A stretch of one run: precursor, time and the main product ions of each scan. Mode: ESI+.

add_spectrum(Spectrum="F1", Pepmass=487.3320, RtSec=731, x=[487.3307, 443.3296, 107.0867, 219.0423, 448.1789, 444.3409, 448.1542, 449.1510, 445.3367, 93.0669, 446.0762, 445.3573, 457.1223, 141.9811], h=[1.00, 0.67, 0.20, 0.20, 0.18, 0.14, 0.11, 0.10, 0.09, 0.09, 0.09, 0.09, 0.09, 0.08])

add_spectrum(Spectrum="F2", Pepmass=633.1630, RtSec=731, x=[633.1647, 633.2269], h=[1.00, 0.01])

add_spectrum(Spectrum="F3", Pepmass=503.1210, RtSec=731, x=[281.0589, 147.0703, 265.0280, 326.9746, 149.0514, 282.0607, 390.0873, 148.0703, 248.9949, 283.0560, 305.9915, 291.9711, 401.0449, 328.9761], h=[1.00, 0.64, 0.45, 0.36, 0.27, 0.24, 0.23, 0.13, 0.11, 0.09, 0.08, 0.07, 0.07, 0.06])

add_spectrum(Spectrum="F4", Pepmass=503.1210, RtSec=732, x=[281.0604, 147.0714, 265.0268, 326.9737, 149.0506, 282.0555, 390.0817, 248.9965, 266.0226, 221.0926, 406.1090, 443.1535, 283.0616, 327.9784], h=[1.00, 0.50, 0.46, 0.38, 0.27, 0.25, 0.21, 0.12, 0.12, 0.11, 0.09, 0.08, 0.08, 0.07])

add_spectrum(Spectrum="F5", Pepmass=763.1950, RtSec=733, x=[763.1938, 283.0565, 281.0590, 343.0227, 282.0609, 147.0702, 284.0561, 223.0892, 149.0499, 148.0729, 149.0696, 285.0550, 344.0259, 221.0921], h=[1.00, 0.07, 0.06, 0.05, 0.04, 0.04, 0.02, 0.02, 0.02, 0.02, 0.02, 0.02, 0.02, 0.02])

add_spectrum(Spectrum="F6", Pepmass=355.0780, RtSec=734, x=[250.9747, 73.0505, 267.0057, 252.9556, 222.9423, 251.9741, 268.0115, 268.9867, 252.9767, 269.9858, 99.0671, 116.0545, 324.9979, 88.0264], h=[1.00, 0.94, 0.80, 0.53, 0.41, 0.34, 0.34, 0.28, 0.19, 0.17, 0.15, 0.14, 0.13, 0.13])

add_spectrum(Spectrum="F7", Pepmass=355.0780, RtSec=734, x=[250.9760, 267.0061, 73.0517, 252.9655, 251.9770, 268.0078, 222.9487, 253.9581, 324.9965, 252.9340, 255.9449, 131.0858, 85.0498, 268.9895], h=[1.00, 0.97, 0.73, 0.42, 0.19, 0.19, 0.17, 0.14, 0.13, 0.11, 0.10, 0.08, 0.07, 0.07])

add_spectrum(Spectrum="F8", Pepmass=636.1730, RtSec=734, x=[635.1641, 636.1640, 635.4392], h=[1.00, 0.66, 0.01])

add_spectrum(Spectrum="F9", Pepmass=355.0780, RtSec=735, x=[73.0492, 250.9774, 267.0064, 251.9828, 268.9915, 97.0497, 268.0041, 223.9411, 222.9418, 77.0091, 270.9812, 252.9616, 252.9841, 325.0005], h=[1.00, 0.99, 0.62, 0.39, 0.36, 0.27, 0.21, 0.18, 0.15, 0.14, 0.12, 0.12, 0.10, 0.10])

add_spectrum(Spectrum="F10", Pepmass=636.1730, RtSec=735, x=[636.1638, 634.1491, 121.1064, 305.9935, 620.6396], h=[1.00, 0.01, 0.01, 0.01, 0.01])

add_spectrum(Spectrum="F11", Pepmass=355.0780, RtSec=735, x=[250.9759, 73.0516, 267.0068, 251.9746, 325.0091, 268.0029, 269.0055, 252.9792, 116.0588, 85.0529, 98.0499, 268.9827, 325.9988, 74.0511], h=[1.00, 0.95, 0.58, 0.31, 0.28, 0.24, 0.23, 0.22, 0.18, 0.15, 0.14, 0.13, 0.12, 0.11])

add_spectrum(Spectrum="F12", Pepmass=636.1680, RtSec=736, x=[636.1667, 634.2013, 629.0287, 147.0744, 161.1451, 634.1528, 81.0716, 173.1148, 199.1600, 106.0795], h=[1.00, 0.02, 0.02, 0.02, 0.01, 0.01, 0.01, 0.01, 0.01, 0.01])

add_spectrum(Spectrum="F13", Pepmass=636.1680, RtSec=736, x=[636.1645, 430.3212, 634.1479, 125.0966, 159.9883, 391.1248, 624.1280, 190.1300, 266.0208, 462.1961], h=[1.00, 0.01, 0.01, 0.01, 0.01, 0.01, 0.01, 0.01, 0.01, 0.01])

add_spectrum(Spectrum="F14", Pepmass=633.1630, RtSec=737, x=[633.1658], h=[1.00])

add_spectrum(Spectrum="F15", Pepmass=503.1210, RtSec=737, x=[281.0603, 147.0719, 265.0270, 326.9757, 149.0527, 282.0580, 248.9945, 390.0859, 73.0514, 283.0586, 327.9776, 328.9738, 406.1196, 266.0275], h=[1.00, 0.52, 0.45, 0.37, 0.27, 0.25, 0.20, 0.15, 0.15, 0.12, 0.11, 0.11, 0.09, 0.08])

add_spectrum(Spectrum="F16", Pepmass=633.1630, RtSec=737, x=[633.1658, 404.0948, 354.3497, 265.1762, 104.0501, 81.0700], h=[1.00, 0.01, 0.01, 0.01, 0.01, 0.01])

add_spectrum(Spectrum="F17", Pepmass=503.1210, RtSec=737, x=[281.0605, 147.0705, 326.9772, 265.0289, 282.0570, 149.0503, 248.9973, 266.0316, 283.0555, 149.0681, 148.0751, 390.0840, 328.9706, 406.1209], h=[1.00, 0.79, 0.46, 0.42, 0.40, 0.20, 0.17, 0.16, 0.12, 0.11, 0.10, 0.09, 0.09, 0.09])

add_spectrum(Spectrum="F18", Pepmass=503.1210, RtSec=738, x=[281.0592, 147.0707, 265.0286, 326.9727, 149.0498, 282.0575, 248.9979, 73.0508, 148.0684, 266.0258, 327.9750, 283.0640, 267.0141, 328.9685], h=[1.00, 0.64, 0.43, 0.35, 0.26, 0.24, 0.21, 0.19, 0.10, 0.10, 0.09, 0.09, 0.08, 0.08])

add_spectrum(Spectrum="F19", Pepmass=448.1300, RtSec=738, x=[406.1172, 407.1202, 390.0866, 364.1056, 388.1076, 408.1147, 266.9793, 292.9837, 141.9830, 306.9965, 305.9913, 320.0051, 224.9665, 145.1068], h=[1.00, 0.21, 0.15, 0.14, 0.13, 0.11, 0.11, 0.09, 0.08, 0.07, 0.05, 0.05, 0.05, 0.04])

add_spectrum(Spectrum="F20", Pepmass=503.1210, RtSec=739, x=[281.0605, 147.0701, 326.9768, 149.0519, 265.0285, 248.9967, 282.0658, 327.9765, 283.0534, 73.0506, 266.0259, 252.9633, 328.9693, 148.0705], h=[1.00, 0.90, 0.48, 0.41, 0.36, 0.33, 0.23, 0.21, 0.19, 0.17, 0.15, 0.14, 0.13, 0.13])

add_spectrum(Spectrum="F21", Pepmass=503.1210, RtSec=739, x=[281.0594, 147.0712, 265.0270, 326.9745, 149.0498, 282.0595, 248.9976, 73.0500, 148.0704, 406.1107, 327.9772, 266.0313, 221.0929, 249.9990], h=[1.00, 0.59, 0.42, 0.37, 0.25, 0.22, 0.17, 0.13, 0.12, 0.11, 0.11, 0.10, 0.08, 0.07])

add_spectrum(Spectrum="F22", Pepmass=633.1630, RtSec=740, x=[633.1650, 355.3400, 248.1719, 309.2853, 91.0647, 159.1160, 408.1050, 616.4272, 214.1075, 343.1852, 592.2170, 97.1059, 247.1345, 377.2141], h=[1.00, 0.02, 0.01, 0.01, 0.01, 0.01, 0.01, 0.01, 0.01, 0.01, 0.01, 0.01, 0.01, 0.01])

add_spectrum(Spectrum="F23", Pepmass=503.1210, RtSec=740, x=[281.0595, 147.0710, 265.0297, 149.0486, 326.9768, 282.0608, 266.0272, 73.0509, 390.0849, 248.9978, 327.9759, 328.9639, 148.0706, 221.0894], h=[1.00, 0.64, 0.53, 0.31, 0.26, 0.24, 0.18, 0.16, 0.15, 0.13, 0.11, 0.11, 0.09, 0.09])

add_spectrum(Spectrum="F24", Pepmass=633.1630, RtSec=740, x=[633.1653, 351.7829, 159.0809, 303.1468, 467.1226, 520.2586, 151.0871, 247.1893, 292.9837, 538.2245, 136.0803, 465.1518, 466.2942, 192.1007], h=[1.00, 0.02, 0.02, 0.01, 0.01, 0.01, 0.01, 0.01, 0.01, 0.01, 0.01, 0.01, 0.01, 0.01])

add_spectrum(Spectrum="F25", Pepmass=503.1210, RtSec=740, x=[281.0593, 147.0706, 265.0274, 326.9765, 248.9970, 149.0495, 282.0579, 283.0584, 73.0497, 148.0732, 327.9768, 266.0356, 221.0902, 390.0891], h=[1.00, 0.69, 0.50, 0.38, 0.36, 0.34, 0.31, 0.19, 0.17, 0.15, 0.12, 0.11, 0.09, 0.08])

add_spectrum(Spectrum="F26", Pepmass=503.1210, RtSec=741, x=[281.0604, 147.0699, 326.9745, 265.0290, 282.0621, 149.0499, 248.9958, 73.0498, 327.9760, 149.0706, 266.0222, 283.0557, 328.9734, 74.0501], h=[1.00, 0.52, 0.42, 0.33, 0.23, 0.22, 0.20, 0.15, 0.13, 0.10, 0.09, 0.07, 0.07, 0.06])

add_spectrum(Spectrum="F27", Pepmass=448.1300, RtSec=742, x=[406.1174, 407.1202, 364.1058, 390.0882, 408.1145, 388.1051, 266.9785, 141.9827, 305.9911, 306.9967, 292.9844, 224.9679, 145.1062, 320.0053], h=[1.00, 0.19, 0.14, 0.13, 0.10, 0.10, 0.09, 0.09, 0.07, 0.07, 0.06, 0.05, 0.04, 0.04])

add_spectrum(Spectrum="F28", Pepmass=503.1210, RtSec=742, x=[281.0590, 147.0701, 326.9733, 265.0276, 149.0495, 282.0576, 248.9992, 327.9759, 221.0907, 148.0709, 73.0528, 266.0297, 283.0560, 150.0494], h=[1.00, 0.56, 0.29, 0.28, 0.24, 0.21, 0.11, 0.10, 0.09, 0.09, 0.08, 0.07, 0.07, 0.06])

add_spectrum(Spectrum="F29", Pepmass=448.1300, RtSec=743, x=[406.1177, 407.1208, 364.1062, 390.0869, 408.1160, 266.9807, 388.1064, 141.9829, 292.9831, 306.9959, 305.9922, 320.0083, 293.9831, 248.9667], h=[1.00, 0.21, 0.14, 0.13, 0.12, 0.12, 0.11, 0.10, 0.10, 0.06, 0.06, 0.05, 0.04, 0.04])

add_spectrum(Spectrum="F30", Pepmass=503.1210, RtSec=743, x=[281.0585, 147.0688, 265.0268, 326.9751, 149.0483, 327.9744, 283.0532, 248.9942, 148.0731, 73.0506, 328.9735, 266.0279, 282.0536, 267.0244], h=[1.00, 0.86, 0.56, 0.54, 0.38, 0.21, 0.19, 0.19, 0.16, 0.15, 0.12, 0.12, 0.11, 0.08])

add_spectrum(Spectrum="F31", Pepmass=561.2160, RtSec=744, x=[406.1176, 390.0868, 407.1205, 305.9910, 110.0995, 408.1140, 443.1504, 292.9828, 391.0897, 334.0226, 364.1052, 128.1113, 86.1008, 115.0787], h=[1.00, 0.50, 0.16, 0.11, 0.11, 0.11, 0.11, 0.10, 0.09, 0.09, 0.09, 0.08, 0.08, 0.07])

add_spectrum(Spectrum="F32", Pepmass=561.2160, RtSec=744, x=[406.1176, 390.0862, 407.1196, 408.1141, 443.1500, 364.1059, 292.9815, 305.9902, 334.0218, 86.0997, 110.1005, 391.0904, 348.0348, 448.1294], h=[1.00, 0.52, 0.16, 0.11, 0.11, 0.10, 0.10, 0.10, 0.09, 0.08, 0.08, 0.07, 0.07, 0.06])

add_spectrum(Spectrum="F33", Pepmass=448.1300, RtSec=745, x=[406.1178, 407.1198, 390.0869, 364.1052, 388.1066, 408.1141, 266.9805, 292.9818, 141.9826, 305.9907, 306.9973, 320.0074, 224.9672, 183.9944], h=[1.00, 0.25, 0.15, 0.13, 0.12, 0.11, 0.10, 0.09, 0.09, 0.07, 0.07, 0.06, 0.06, 0.04])

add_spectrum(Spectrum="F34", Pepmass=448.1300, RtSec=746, x=[406.1180, 407.1213, 364.1055, 408.1152, 390.0873, 266.9796, 141.9827, 292.9836, 388.1064, 305.9900, 306.9988, 224.9677, 320.0083, 248.9679], h=[1.00, 0.24, 0.16, 0.16, 0.14, 0.13, 0.10, 0.10, 0.10, 0.08, 0.06, 0.06, 0.05, 0.05])

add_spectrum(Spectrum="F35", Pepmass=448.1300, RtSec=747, x=[406.1178, 407.1201, 364.1056, 390.0874, 388.1054, 408.1145, 266.9793, 141.9822, 292.9832, 305.9922, 306.9982, 224.9664, 320.0081, 334.0215], h=[1.00, 0.21, 0.16, 0.13, 0.12, 0.12, 0.12, 0.11, 0.08, 0.06, 0.06, 0.05, 0.04, 0.04])

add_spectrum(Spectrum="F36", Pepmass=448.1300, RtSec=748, x=[406.1181, 407.1203, 390.0875, 364.1061, 388.1068, 408.1150, 266.9792, 292.9823, 141.9835, 305.9908, 320.0068, 306.9973, 224.9690, 334.0209], h=[1.00, 0.23, 0.15, 0.15, 0.13, 0.13, 0.12, 0.10, 0.08, 0.06, 0.06, 0.06, 0.05, 0.04])

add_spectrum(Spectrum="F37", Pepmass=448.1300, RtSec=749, x=[406.1172, 407.1188, 390.0870, 364.1063, 388.1076, 408.1140, 266.9796, 292.9833, 141.9824, 305.9908, 306.9973, 320.0077, 183.9934, 224.9676], h=[1.00, 0.23, 0.14, 0.14, 0.13, 0.13, 0.10, 0.09, 0.08, 0.07, 0.07, 0.06, 0.05, 0.05])

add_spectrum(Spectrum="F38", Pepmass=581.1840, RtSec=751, x=[392.1016, 376.0701, 105.0740, 103.0581, 120.0852, 131.0541, 292.9829, 393.1041, 144.0858, 305.9913, 428.1206, 377.0715, 350.0893, 539.2083], h=[1.00, 0.94, 0.54, 0.52, 0.47, 0.22, 0.20, 0.17, 0.16, 0.15, 0.14, 0.13, 0.13, 0.11])

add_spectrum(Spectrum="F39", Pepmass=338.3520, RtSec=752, x=[256.2713, 257.2744, 88.0793, 102.0959, 116.1112, 83.0886, 93.0736, 74.0641, 97.1051, 95.0888, 338.3480, 130.1294, 258.2770, 69.0732], h=[1.00, 0.16, 0.13, 0.10, 0.03, 0.03, 0.02, 0.02, 0.02, 0.01, 0.01, 0.01, 0.01, 0.01])

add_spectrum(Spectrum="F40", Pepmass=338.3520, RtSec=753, x=[256.2708, 257.2748, 88.0796, 102.0953, 116.1107, 83.0894, 130.1258, 97.1042, 258.2777, 95.0878, 74.0644, 93.0747, 144.1426, 338.3536], h=[1.00, 0.18, 0.17, 0.12, 0.03, 0.03, 0.02, 0.02, 0.02, 0.02, 0.02, 0.01, 0.01, 0.01])

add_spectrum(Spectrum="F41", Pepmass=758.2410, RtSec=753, x=[281.0589, 341.0266, 147.0705, 221.0913, 326.9752, 282.0596, 207.0388, 149.0504, 267.0074, 342.0272, 415.0468, 355.0782, 73.0503, 283.0573], h=[1.00, 0.52, 0.41, 0.34, 0.30, 0.25, 0.21, 0.21, 0.15, 0.13, 0.11, 0.09, 0.09, 0.08])

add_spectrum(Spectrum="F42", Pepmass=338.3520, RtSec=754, x=[256.2706, 257.2741, 88.0796, 102.0948, 116.1106, 83.0889, 74.0639, 97.1054, 81.0716, 95.0897, 258.2741, 69.0737, 130.1286, 93.0736], h=[1.00, 0.18, 0.16, 0.11, 0.04, 0.03, 0.02, 0.02, 0.02, 0.02, 0.02, 0.02, 0.01, 0.01])

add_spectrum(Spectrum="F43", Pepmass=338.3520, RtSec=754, x=[256.2710, 257.2737, 88.0795, 102.0949, 83.0895, 116.1115, 81.0726, 97.1049, 95.0900, 74.0635, 107.0904, 258.2751, 130.1298, 93.0737], h=[1.00, 0.19, 0.17, 0.12, 0.04, 0.03, 0.02, 0.02, 0.02, 0.01, 0.01, 0.01, 0.01, 0.01])

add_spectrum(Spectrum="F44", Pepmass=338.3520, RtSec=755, x=[256.2703, 257.2734, 88.0792, 102.0951, 116.1120, 83.0891, 93.0732, 95.0886, 121.1067, 97.1054, 69.0729, 97.0683, 338.3540, 130.1269], h=[1.00, 0.18, 0.13, 0.10, 0.04, 0.04, 0.02, 0.02, 0.02, 0.02, 0.02, 0.02, 0.02, 0.01])

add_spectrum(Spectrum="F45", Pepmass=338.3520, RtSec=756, x=[256.2709, 257.2732, 88.0803, 102.0949, 83.0891, 95.0895, 107.0896, 81.0722, 116.1109, 79.0578, 248.9972, 130.1262, 100.0788, 93.0740], h=[1.00, 0.15, 0.12, 0.11, 0.04, 0.03, 0.03, 0.03, 0.03, 0.03, 0.03, 0.03, 0.02, 0.02])

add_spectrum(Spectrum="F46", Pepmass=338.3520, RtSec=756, x=[256.2703, 257.2732, 88.0792, 102.0956, 83.0881, 116.1109, 93.0737, 95.0888, 69.0714, 81.0723, 220.1192, 107.0904, 130.1290, 79.0585], h=[1.00, 0.14, 0.13, 0.08, 0.06, 0.05, 0.05, 0.04, 0.04, 0.04, 0.02, 0.02, 0.02, 0.02])

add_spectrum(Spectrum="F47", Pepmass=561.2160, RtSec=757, x=[406.1172, 390.0865, 407.1202, 305.9910, 292.9823, 391.0888, 408.1152, 364.1045, 334.0227, 86.0996, 392.0827, 348.0382, 110.1000, 448.1321], h=[1.00, 0.65, 0.18, 0.14, 0.13, 0.12, 0.11, 0.11, 0.09, 0.08, 0.07, 0.07, 0.06, 0.06])

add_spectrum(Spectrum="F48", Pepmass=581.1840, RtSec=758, x=[376.0698, 392.1021, 105.0739, 103.0579, 120.0854, 131.0534, 292.9821, 485.3143, 393.1030, 377.0709, 144.0858, 305.9888, 428.1238, 378.0692], h=[1.00, 0.99, 0.61, 0.54, 0.48, 0.28, 0.19, 0.19, 0.17, 0.17, 0.16, 0.16, 0.14, 0.13])

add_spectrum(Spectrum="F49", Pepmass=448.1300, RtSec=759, x=[406.1183, 407.1209, 364.1057, 408.1152, 388.1076, 390.0877, 266.9781, 292.9827, 141.9834, 305.9913, 306.9971, 224.9662, 320.0077, 248.9676], h=[1.00, 0.24, 0.16, 0.13, 0.13, 0.13, 0.11, 0.09, 0.08, 0.08, 0.06, 0.06, 0.05, 0.05])

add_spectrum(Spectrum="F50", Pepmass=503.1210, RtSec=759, x=[281.0588, 147.0702, 265.0271, 326.9758, 282.0610, 149.0508, 248.9949, 73.0499, 283.0564, 327.9760, 266.0271, 221.0921, 376.0679, 148.0737], h=[1.00, 0.63, 0.41, 0.36, 0.26, 0.26, 0.17, 0.12, 0.10, 0.08, 0.07, 0.06, 0.06, 0.04])

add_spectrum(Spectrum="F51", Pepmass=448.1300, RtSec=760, x=[406.1183, 407.1203, 390.0887, 408.1158, 364.1067, 388.1078, 266.9787, 292.9827, 141.9830, 305.9920, 320.0067, 224.9686, 306.9972, 248.9681], h=[1.00, 0.24, 0.16, 0.13, 0.13, 0.11, 0.11, 0.10, 0.08, 0.06, 0.06, 0.05, 0.05, 0.05])

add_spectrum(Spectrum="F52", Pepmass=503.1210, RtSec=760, x=[281.0593, 147.0708, 326.9740, 265.0285, 149.0508, 282.0603, 248.9977, 73.0499, 283.0591, 221.0911, 462.1825, 266.0271, 327.9767, 148.0707], h=[1.00, 0.64, 0.37, 0.26, 0.19, 0.18, 0.15, 0.14, 0.10, 0.08, 0.07, 0.07, 0.07, 0.06])

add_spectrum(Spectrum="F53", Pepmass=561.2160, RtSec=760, x=[406.1174, 390.0869, 407.1194, 305.9901, 292.9818, 364.1058, 408.1141, 391.0919, 334.0230, 86.0999, 348.0407, 499.2116, 392.0829, 110.1003], h=[1.00, 0.66, 0.17, 0.15, 0.15, 0.13, 0.13, 0.11, 0.10, 0.09, 0.09, 0.07, 0.07, 0.07])

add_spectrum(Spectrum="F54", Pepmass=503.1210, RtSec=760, x=[281.0596, 147.0702, 265.0275, 326.9736, 282.0640, 266.0286, 149.0521, 327.9732, 283.0531, 248.9999, 73.0517, 267.0249, 221.0900, 462.1811], h=[1.00, 0.62, 0.47, 0.41, 0.29, 0.21, 0.20, 0.19, 0.15, 0.15, 0.11, 0.10, 0.09, 0.08])

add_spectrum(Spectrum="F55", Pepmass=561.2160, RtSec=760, x=[406.1172, 390.0852, 407.1219, 305.9927, 86.1002, 292.9810, 391.0867, 364.1063, 334.0240, 408.1134, 348.0375, 392.0837, 112.1160, 448.1308], h=[1.00, 0.72, 0.18, 0.12, 0.11, 0.11, 0.11, 0.09, 0.08, 0.08, 0.07, 0.07, 0.06, 0.06])

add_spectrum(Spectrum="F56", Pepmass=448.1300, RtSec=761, x=[406.1178, 407.1207, 390.0902, 364.1048, 408.1154, 388.1078, 266.9791, 141.9829, 292.9820, 305.9908, 306.9979, 320.0069, 224.9676, 183.9945], h=[1.00, 0.21, 0.13, 0.12, 0.12, 0.12, 0.11, 0.10, 0.07, 0.07, 0.06, 0.05, 0.05, 0.04])

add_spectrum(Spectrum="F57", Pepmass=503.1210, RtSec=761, x=[281.0596, 147.0704, 265.0293, 326.9749, 149.0506, 282.0602, 248.9945, 283.0551, 73.0507, 267.0077, 462.1761, 327.9753, 266.0278, 148.0737], h=[1.00, 0.60, 0.38, 0.33, 0.28, 0.22, 0.16, 0.13, 0.12, 0.11, 0.09, 0.09, 0.08, 0.06])

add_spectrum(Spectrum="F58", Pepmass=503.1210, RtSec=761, x=[281.0586, 147.0696, 326.9739, 265.0277, 149.0493, 282.0589, 248.9955, 266.0268, 73.0504, 283.0590, 327.9766, 221.0901, 150.0471, 462.1845], h=[1.00, 0.59, 0.35, 0.32, 0.27, 0.27, 0.23, 0.19, 0.10, 0.10, 0.06, 0.06, 0.05, 0.05])

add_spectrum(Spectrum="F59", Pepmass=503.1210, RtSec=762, x=[281.0587, 147.0702, 326.9722, 265.0270, 282.0603, 283.0568, 149.0494, 73.0495, 248.9973, 327.9763, 266.0264, 221.0947, 267.0189, 207.0348], h=[1.00, 0.61, 0.39, 0.31, 0.24, 0.23, 0.18, 0.17, 0.13, 0.10, 0.10, 0.10, 0.09, 0.06])

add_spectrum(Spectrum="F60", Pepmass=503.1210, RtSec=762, x=[281.0593, 147.0708, 265.0276, 149.0499, 282.0592, 326.9766, 248.9947, 73.0506, 283.0591, 249.9969, 221.0913, 266.0267, 148.0699, 150.0545], h=[1.00, 0.48, 0.36, 0.35, 0.27, 0.27, 0.16, 0.15, 0.12, 0.08, 0.08, 0.08, 0.07, 0.06])

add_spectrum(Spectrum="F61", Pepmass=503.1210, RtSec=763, x=[281.0605, 147.0704, 265.0266, 326.9737, 221.0927, 282.0590, 149.0501, 283.0593, 248.9937, 148.0705, 150.0538, 267.0278, 267.0091, 327.9773], h=[1.00, 0.56, 0.37, 0.28, 0.22, 0.19, 0.19, 0.12, 0.11, 0.11, 0.08, 0.08, 0.07, 0.06])

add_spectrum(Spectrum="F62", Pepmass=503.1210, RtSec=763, x=[281.0598, 147.0707, 265.0262, 326.9749, 282.0593, 149.0501, 248.9966, 73.0503, 267.0191, 148.0719, 266.0257, 221.0892, 283.0605, 328.9711], h=[1.00, 0.65, 0.37, 0.36, 0.30, 0.25, 0.16, 0.13, 0.11, 0.11, 0.10, 0.10, 0.10, 0.10])

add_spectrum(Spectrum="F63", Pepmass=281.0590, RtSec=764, x=[117.0713, 165.0747, 133.0196, 248.9957, 250.9674, 134.1018, 70.0174, 141.9768, 138.0464, 137.0448, 203.0106, 205.0233, 91.0561, 196.1196], h=[1.00, 0.49, 0.43, 0.41, 0.38, 0.38, 0.27, 0.25, 0.20, 0.17, 0.17, 0.15, 0.15, 0.15])

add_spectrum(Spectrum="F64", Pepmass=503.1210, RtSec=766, x=[281.0604, 147.0705, 265.0268, 326.9759, 282.0593, 376.0683, 149.0477, 73.0504, 327.9749, 266.0270, 248.9904, 292.9805, 283.0612, 350.0930], h=[1.00, 0.57, 0.31, 0.27, 0.27, 0.19, 0.18, 0.14, 0.12, 0.11, 0.09, 0.09, 0.08, 0.07])

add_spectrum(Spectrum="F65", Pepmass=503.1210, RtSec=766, x=[281.0600, 147.0700, 265.0247, 326.9750, 376.0698, 149.0494, 248.9958, 282.0582, 293.9846, 266.0301, 350.0903, 73.0503, 267.0130, 283.0587], h=[1.00, 0.77, 0.33, 0.32, 0.31, 0.26, 0.24, 0.23, 0.17, 0.15, 0.15, 0.12, 0.12, 0.11])

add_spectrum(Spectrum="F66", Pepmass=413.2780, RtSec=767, x=[326.9757, 327.9716, 189.0202, 116.0560, 88.0265, 149.0529, 285.0099, 172.1240, 73.0497, 75.0282, 376.0499, 297.9293, 301.1397, 202.2305], h=[1.00, 0.60, 0.38, 0.37, 0.23, 0.22, 0.15, 0.13, 0.12, 0.12, 0.11, 0.09, 0.08, 0.08])

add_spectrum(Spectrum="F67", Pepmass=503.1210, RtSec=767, x=[281.0585, 147.0713, 376.0707, 265.0280, 326.9764, 149.0494, 292.9822, 282.0619, 305.9902, 73.0496, 71.0894, 248.9992, 350.0916, 334.0208], h=[1.00, 0.50, 0.38, 0.32, 0.31, 0.24, 0.19, 0.18, 0.15, 0.15, 0.12, 0.12, 0.11, 0.11])

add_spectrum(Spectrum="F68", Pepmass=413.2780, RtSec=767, x=[326.9748, 116.0583, 73.0493, 171.0096, 88.0210, 121.0191, 189.0182, 189.0325, 213.1454, 118.0534, 327.9796, 185.1375, 204.1587, 180.9939], h=[1.00, 0.59, 0.14, 0.13, 0.11, 0.11, 0.10, 0.10, 0.08, 0.07, 0.07, 0.06, 0.06, 0.05])

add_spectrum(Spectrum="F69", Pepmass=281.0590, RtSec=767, x=[134.1020, 250.9758, 117.0749, 165.0854, 151.0298, 133.0136, 248.9927, 205.0216, 149.0449, 129.0688, 137.0465, 150.0537, 118.0845, 106.0688], h=[1.00, 0.49, 0.27, 0.25, 0.17, 0.16, 0.14, 0.13, 0.13, 0.13, 0.13, 0.12, 0.11, 0.11])

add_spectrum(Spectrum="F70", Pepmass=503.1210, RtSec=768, x=[281.0589, 147.0694, 376.0686, 265.0257, 326.9741, 149.0493, 292.9797, 390.0849, 248.9915, 305.9890, 282.0597, 73.0513, 71.0894, 364.1023], h=[1.00, 0.58, 0.52, 0.36, 0.36, 0.34, 0.29, 0.26, 0.21, 0.21, 0.19, 0.17, 0.12, 0.11])

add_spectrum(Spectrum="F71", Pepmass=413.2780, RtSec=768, x=[301.1481, 326.9745, 189.0208, 116.0567, 73.0510, 171.0079, 413.2783, 302.1483, 88.0256, 272.1343, 190.0241, 267.0100, 230.2499, 328.9743], h=[1.00, 0.83, 0.47, 0.32, 0.30, 0.29, 0.26, 0.23, 0.23, 0.17, 0.12, 0.12, 0.11, 0.10])

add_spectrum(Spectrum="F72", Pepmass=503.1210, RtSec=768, x=[281.0593, 147.0710, 376.0699, 326.9741, 265.0284, 149.0510, 292.9803, 282.0606, 305.9908, 350.0913, 73.0499, 390.0864, 248.9954, 327.9774], h=[1.00, 0.50, 0.48, 0.44, 0.39, 0.32, 0.29, 0.26, 0.24, 0.19, 0.17, 0.16, 0.15, 0.14])

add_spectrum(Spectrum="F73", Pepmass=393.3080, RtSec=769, x=[149.0285, 150.0318, 121.0339, 122.0351, 151.0358, 250.9747, 93.0373, 88.0779, 267.0070, 252.9498, 123.0341, 73.0524], h=[1.00, 0.44, 0.11, 0.06, 0.05, 0.03, 0.03, 0.02, 0.02, 0.02, 0.01, 0.01])

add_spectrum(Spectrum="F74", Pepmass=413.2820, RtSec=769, x=[189.0227, 326.9777, 301.1477, 267.0092, 171.0086, 268.0082, 230.2504, 116.0576, 73.0501, 413.2831, 269.0010, 327.9711, 202.2217, 250.9760], h=[1.00, 0.94, 0.71, 0.46, 0.45, 0.42, 0.41, 0.37, 0.34, 0.33, 0.31, 0.24, 0.21, 0.16])

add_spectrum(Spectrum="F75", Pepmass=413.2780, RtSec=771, x=[73.0505, 267.0082, 250.9716, 116.0562, 326.9733, 230.2571, 189.0250, 252.9725, 301.1521, 251.9744, 268.9980, 171.0139, 268.0070, 222.9406], h=[1.00, 0.91, 0.66, 0.50, 0.48, 0.37, 0.33, 0.30, 0.29, 0.29, 0.26, 0.17, 0.16, 0.13])

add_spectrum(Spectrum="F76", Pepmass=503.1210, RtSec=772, x=[281.0593, 147.0704, 265.0291, 282.0581, 326.9785, 248.9971, 149.0524, 73.0506, 266.0283, 327.9695, 221.0911, 249.9967, 283.0589, 148.0698], h=[1.00, 0.68, 0.60, 0.40, 0.38, 0.34, 0.30, 0.21, 0.15, 0.15, 0.14, 0.09, 0.08, 0.08])

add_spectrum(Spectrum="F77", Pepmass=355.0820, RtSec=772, x=[250.9765, 73.0506, 267.0065, 252.9527, 268.9921, 251.9730, 268.0085, 74.0513, 88.0784, 252.9810, 222.9405, 116.0583, 88.0251, 270.9779], h=[1.00, 0.89, 0.88, 0.43, 0.30, 0.24, 0.20, 0.20, 0.16, 0.16, 0.15, 0.10, 0.09, 0.08])

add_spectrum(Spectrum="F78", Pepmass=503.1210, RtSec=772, x=[281.0584, 147.0701, 265.0276, 326.9743, 282.0581, 149.0502, 248.9937, 283.0537, 328.9708, 73.0499, 221.0911, 148.0723, 376.0648, 462.1820], h=[1.00, 0.68, 0.52, 0.35, 0.23, 0.20, 0.18, 0.12, 0.12, 0.10, 0.10, 0.09, 0.08, 0.07])

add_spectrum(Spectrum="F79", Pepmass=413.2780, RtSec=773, x=[326.9745, 250.9760, 73.0499, 116.0572, 251.9695, 267.0070, 301.1534, 88.0281, 172.1206, 171.0130, 268.9882, 327.9687, 189.0198, 252.9775], h=[1.00, 0.47, 0.37, 0.23, 0.20, 0.19, 0.18, 0.14, 0.14, 0.13, 0.13, 0.12, 0.11, 0.10])

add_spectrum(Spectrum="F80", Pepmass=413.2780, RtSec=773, x=[326.9747, 73.0521, 116.0579, 327.9787, 358.8635, 230.2508, 123.0326, 250.9698, 267.0087, 133.0174, 269.0002, 251.9734, 217.1126, 97.1061], h=[1.00, 0.39, 0.36, 0.31, 0.20, 0.17, 0.14, 0.13, 0.11, 0.10, 0.09, 0.09, 0.08, 0.07])

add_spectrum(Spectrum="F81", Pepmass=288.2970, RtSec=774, x=[88.0800, 106.0905, 70.0683, 288.2999, 270.2859, 205.0229, 207.0042, 102.0972, 252.9580, 203.0093, 71.0893, 251.0018, 267.0048, 179.0054], h=[1.00, 0.56, 0.32, 0.29, 0.19, 0.14, 0.13, 0.11, 0.09, 0.08, 0.07, 0.07, 0.06, 0.06])

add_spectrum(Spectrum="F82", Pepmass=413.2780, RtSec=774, x=[326.9734, 116.0579, 327.9754, 73.0497, 219.1809, 253.9456, 328.9378, 172.1223, 268.0096, 382.9930, 182.1620, 269.0004, 267.0092, 219.0103], h=[1.00, 0.49, 0.45, 0.39, 0.34, 0.17, 0.16, 0.15, 0.15, 0.12, 0.12, 0.11, 0.10, 0.10])

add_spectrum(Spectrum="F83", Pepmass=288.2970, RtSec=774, x=[88.0796, 106.0899, 70.0680, 288.2991, 248.9973, 102.0944, 206.9976, 71.0705, 205.0180, 270.2789, 150.0708, 178.9726, 250.9925, 271.2932], h=[1.00, 0.89, 0.81, 0.57, 0.28, 0.27, 0.17, 0.17, 0.12, 0.11, 0.11, 0.10, 0.09, 0.09])

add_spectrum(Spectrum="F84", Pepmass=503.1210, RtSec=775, x=[281.0612, 147.0699, 326.9736, 265.0262, 149.0517, 282.0580, 248.9965, 73.0516, 283.0492, 148.0706, 462.1901, 328.9668, 266.0300, 207.0389], h=[1.00, 0.57, 0.36, 0.32, 0.23, 0.21, 0.20, 0.19, 0.15, 0.12, 0.09, 0.08, 0.06, 0.06])

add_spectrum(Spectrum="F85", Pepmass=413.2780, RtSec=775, x=[326.9772, 116.0580, 88.0265, 73.0514, 172.1225, 219.1781, 147.0733, 252.9674, 137.1082, 251.9719, 292.9870, 266.8593, 267.0216, 362.2830], h=[1.00, 0.35, 0.29, 0.26, 0.23, 0.18, 0.15, 0.13, 0.10, 0.09, 0.07, 0.07, 0.06, 0.06])

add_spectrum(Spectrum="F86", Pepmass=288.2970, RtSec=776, x=[88.0788, 106.0902, 288.2988, 70.0684, 249.0000, 270.2849, 102.0960, 250.9714, 244.2709, 85.1070, 207.0023, 148.0901, 115.0551, 121.0885], h=[1.00, 0.70, 0.45, 0.40, 0.23, 0.16, 0.12, 0.11, 0.10, 0.09, 0.08, 0.08, 0.07, 0.06])

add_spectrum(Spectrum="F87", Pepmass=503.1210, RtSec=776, x=[281.0601, 147.0717, 326.9738, 265.0257, 149.0496, 73.0502, 282.0591, 248.9980, 148.0721, 462.1765, 150.0461, 283.0551, 266.0253, 221.0956], h=[1.00, 0.63, 0.60, 0.55, 0.28, 0.15, 0.14, 0.12, 0.12, 0.11, 0.09, 0.09, 0.07, 0.06])

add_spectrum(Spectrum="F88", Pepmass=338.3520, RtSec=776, x=[83.0895, 93.0734, 95.0897, 97.1051, 81.0735, 69.0735, 107.0890, 79.0575, 97.0685, 109.1054, 121.1060, 91.0591, 135.1223, 67.0581], h=[1.00, 0.89, 0.82, 0.82, 0.67, 0.67, 0.66, 0.49, 0.40, 0.38, 0.35, 0.31, 0.30, 0.27])

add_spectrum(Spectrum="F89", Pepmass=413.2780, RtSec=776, x=[326.9788, 116.0577, 73.0510, 327.9723, 189.0204, 384.9459, 291.0985, 181.0775, 88.0259, 129.0222, 211.9700, 147.0649, 91.0539, 95.0892], h=[1.00, 0.65, 0.36, 0.25, 0.19, 0.18, 0.15, 0.14, 0.13, 0.13, 0.13, 0.12, 0.11, 0.08])

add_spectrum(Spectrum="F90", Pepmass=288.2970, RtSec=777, x=[88.0796, 106.0893, 288.2987, 70.0700, 270.2831, 102.0957, 248.9923, 250.9716, 176.9918, 103.0571, 149.0920, 85.1049, 220.9615, 178.9706], h=[1.00, 0.86, 0.40, 0.22, 0.19, 0.15, 0.15, 0.11, 0.10, 0.09, 0.09, 0.09, 0.08, 0.07])

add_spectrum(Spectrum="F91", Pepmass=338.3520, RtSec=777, x=[93.0740, 95.0895, 83.0892, 97.1052, 107.0902, 81.0742, 69.0739, 97.0685, 121.1052, 79.0581, 111.0840, 135.1218, 109.1049, 91.0581], h=[1.00, 0.95, 0.95, 0.77, 0.69, 0.67, 0.64, 0.54, 0.46, 0.44, 0.41, 0.36, 0.35, 0.31])
